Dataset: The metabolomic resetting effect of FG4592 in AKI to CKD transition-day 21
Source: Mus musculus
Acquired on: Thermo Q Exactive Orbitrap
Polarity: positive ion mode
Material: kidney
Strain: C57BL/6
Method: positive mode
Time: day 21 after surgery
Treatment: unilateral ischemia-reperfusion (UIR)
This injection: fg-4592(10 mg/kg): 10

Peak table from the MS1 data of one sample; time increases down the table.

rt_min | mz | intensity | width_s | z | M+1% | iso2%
13.40 | 352.3 | 1.3e6 | 4 | - | - | -
13.40 | 330.3 | 5.4e5 | 6 | - | - | -
13.40 | 126.1 | 4.9e5 | 64 | - | - | -
13.40 | 455.3 | 3.9e5 | 12 | - | - | -
13.40 | 506.4 | 3.3e5 | 9 | - | - | -
13.40 | 186.1 | 3.0e5 | 31 | - | - | -
13.40 | 372.3 | 2.8e5 | 8 | - | - | -
13.40 | 137.1 | 2.6e5 | 8 | - | - | -
13.40 | 750.5 | 2.5e5 | 20 | - | - | -
13.40 | 441.8 | 2.4e5 | 12 | - | - | -
13.40 | 237.2 | 2.4e5 | 13 | - | - | -
13.40 | 345.2 | 2.1e5 | 12 | - | - | -
13.42 | 484.4 | 3.0e6 | 6 | - | - | -
13.42 | 113.0 | 2.4e6 | 42 | - | - | -
13.42 | 575.5 | 2.2e6 | 36 | - | - | -
13.42 | 342.3 | 1.4e6 | 6 | - | - | -
13.42 | 399.3 | 1.2e6 | 8 | - | - | -
13.42 | 454.8 | 8.3e5 | 15 | - | - | -
13.42 | 779.5 | 6.0e5 | 20 | - | - | -
13.42 | 446.3 | 5.0e5 | 6 | - | - | -
13.42 | 271.2 | 3.0e5 | 6 | - | - | -
13.45 | 421.3 | 3.8e6 | 5 | - | - | -
13.45 | 774.5 | 2.2e6 | 6 | - | - | -
13.45 | 179.1 | 2.0e6 | 5 | - | - | -
13.45 | 286.3 | 1.8e6 | 6 | - | - | -
13.45 | 338.3 | 1.7e6 | 7 | 1 | 20 | -
13.45 | 240.2 | 1.3e6 | 9 | - | - | -
13.45 | 234.1 | 1.1e6 | 11 | - | - | -
13.45 | 788.6 | 1.0e6 | 7 | 1 | 66 | 23
13.45 | 221.2 | 6.8e5 | 10 | - | - | -
13.45 | 92.7 | 3.9e5 | 45 | - | - | -
13.45 | 337.3 | 3.2e5 | 7 | - | - | -
13.45 | 354.9 | 3.1e5 | 69 | - | - | -
13.45 | 345.9 | 2.4e5 | 6 | - | - | -
13.47 | 265.3 | 2.8e6 | 6 | - | - | -
13.47 | 414.2 | 2.0e6 | 5 | - | - | -
13.47 | 388.2 | 1.5e6 | 4 | - | - | -
13.47 | 568.3 | 1.4e6 | 12 | 1 | 29 | -
13.47 | 316.3 | 8.0e5 | 10 | - | - | -
13.47 | 188.0 | 7.7e5 | 19 | - | - | -
